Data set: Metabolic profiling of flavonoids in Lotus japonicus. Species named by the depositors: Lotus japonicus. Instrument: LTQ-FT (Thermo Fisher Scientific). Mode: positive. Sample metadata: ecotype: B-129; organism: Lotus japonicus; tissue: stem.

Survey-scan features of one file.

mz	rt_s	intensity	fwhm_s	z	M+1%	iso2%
235.1805	1586	2.8e4	20	-	-	-
919.1914	1586	1.1e4	18	-	-	-
449.0863	1586	9.9e3	64	-	-	-
252.2170	1586	8.8e3	30	-	-	-
562.3610	1586	5.0e3	64	-	-	-
789.2089	1589	2.7e4	11	-	-	-
1124.6107	1589	1.4e4	16	-	-	-
374.8983	1589	1.2e4	115	-	-	-
562.8356	1589	1.2e4	56	-	-	-
937.2007	1589	1.2e4	18	-	-	-
467.1186	1589	1.1e4	32	-	-	-
280.9196	1589	9.5e3	174	-	-	-
1346.3121	1589	8.0e3	11	-	-	-
281.1721	1589	6.9e3	79	-	-	-
448.6049	1589	5.7e3	20	-	-	-
249.2034	1591	1.1e4	14	-	-	-
449.1244	1591	1.0e4	23	-	-	-
476.1765	1593	2.4e4	14	-	-	-
225.0562	1593	2.1e4	34	-	-	-
1057.3810	1593	1.3e4	53	1	98	-
368.0954	1593	1.2e4	11	-	-	-
1075.3921	1593	7.8e3	27	-	-	-
229.1409	1593	5.8e3	30	-	-	-
375.2272	1593	5.6e3	18	-	-	-
363.1400	1595	3.1e4	14	-	-	-
627.1558	1595	2.9e4	9	-	-	-
1102.6581	1595	1.5e4	23	-	-	-
915.2203	1595	1.2e4	23	-	-	-
955.2122	1595	1.0e4	20	-	-	-
381.0357	1595	8.3e3	115	-	-	-
374.8995	1598	1.2e4	43	-	-	-
828.2568	1600	2.3e4	7	-	-	-
570.3330	1600	7.0e3	39	-	-	-
450.1027	1602	3.2e4	14	-	-	-
235.1805	1602	3.1e4	9	-	-	-
464.1401	1602	3.1e4	11	-	-	-
277.1395	1602	7.3e3	23	-	-	-
367.2355	1602	5.6e3	44	-	-	-
304.6409	1605	1.7e4	37	-	-	-
378.0300	1605	1.7e4	16	-	-	-
540.6122	1605	1.3e4	27	-	-	-
439.1491	1605	1.3e4	14	-	-	-
223.5188	1605	7.6e3	16	-	-	-
380.0274	1605	6.2e3	21	-	-	-
584.2915	1607	2.9e4	9	-	-	-
919.2715	1607	2.2e4	12	-	-	-
219.5781	1607	1.0e4	14	-	-	-
1126.6446	1607	8.1e3	39	-	-	-
455.1315	1609	3.7e4	14	-	-	-
1120.7296	1609	2.7e4	230	-	-	-
376.0317	1609	1.7e4	9	-	-	-
1139.6113	1609	1.5e4	64	1	59	-
217.1008	1609	1.4e4	9	-	-	-
219.5791	1609	1.2e4	12	-	-	-
1026.4515	1609	9.4e3	9	-	-	-
281.1702	1609	6.3e3	91	-	-	-
501.1284	1611	1.5e4	9	-	-	-
260.1129	1611	1.4e4	21	-	-	-
217.1009	1611	1.4e4	16	-	-	-
1123.7411	1611	1.3e4	21	1	61	-
887.2576	1611	1.1e4	14	-	-	-
224.1856	1611	9.7e3	69	-	-	-
391.2843	1611	8.7e3	50	-	-	-
375.2345	1611	4.5e3	30	-	-	-
821.4056	1614	1.3e4	16	-	-	-
479.1187	1614	1.2e4	46	-	-	-
562.8356	1614	1.2e4	132	-	-	-
625.1764	1614	8.9e3	23	-	-	-
235.1805	1616	2.8e4	16	-	-	-
376.1603	1616	1.5e4	12	-	-	-
610.2711	1616	8.6e3	21	-	-	-
287.1616	1616	5.7e3	18	-	-	-
294.2640	1618	2.7e4	44	-	-	-
561.8653	1621	4.1e3	23	-	-	-
741.2051	1623	1.9e4	12	-	-	-
1189.3243	1625	2.4e4	9	1	61	-
370.6129	1625	1.5e4	9	-	-	-
207.1590	1625	8.4e3	41	-	-	-
540.9469	1625	7.7e3	30	-	-	-
203.0932	1625	4.1e3	18	-	-	-
642.2218	1628	2.1e4	9	-	-	-
489.1005	1628	1.9e4	21	-	-	-
551.8548	1628	1.1e4	37	-	-	-
281.1673	1628	5.7e3	32	-	-	-
287.1621	1628	5.3e3	14	-	-	-
450.1039	1630	2.3e4	32	-	-	-
294.2639	1630	2.3e4	27	-	-	-
377.0416	1630	1.9e4	124	-	-	-
441.1729	1630	7.1e3	9	-	-	-
1123.5451	1630	4.7e3	16	-	-	-
271.1880	1632	3.7e4	14	-	-	-
1123.7431	1635	9.5e3	12	-	-	-
203.0945	1635	5.6e3	84	-	-	-
1041.4080	1637	3.8e4	14	1	55	-
919.1805	1637	3.0e4	9	-	-	-
235.1805	1637	2.5e4	18	-	-	-
227.5585	1637	2.4e4	14	-	-	-
227.5576	1637	2.3e4	14	-	-	-
711.1770	1637	2.0e4	9	-	-	-
1027.4830	1637	1.7e4	12	-	-	-
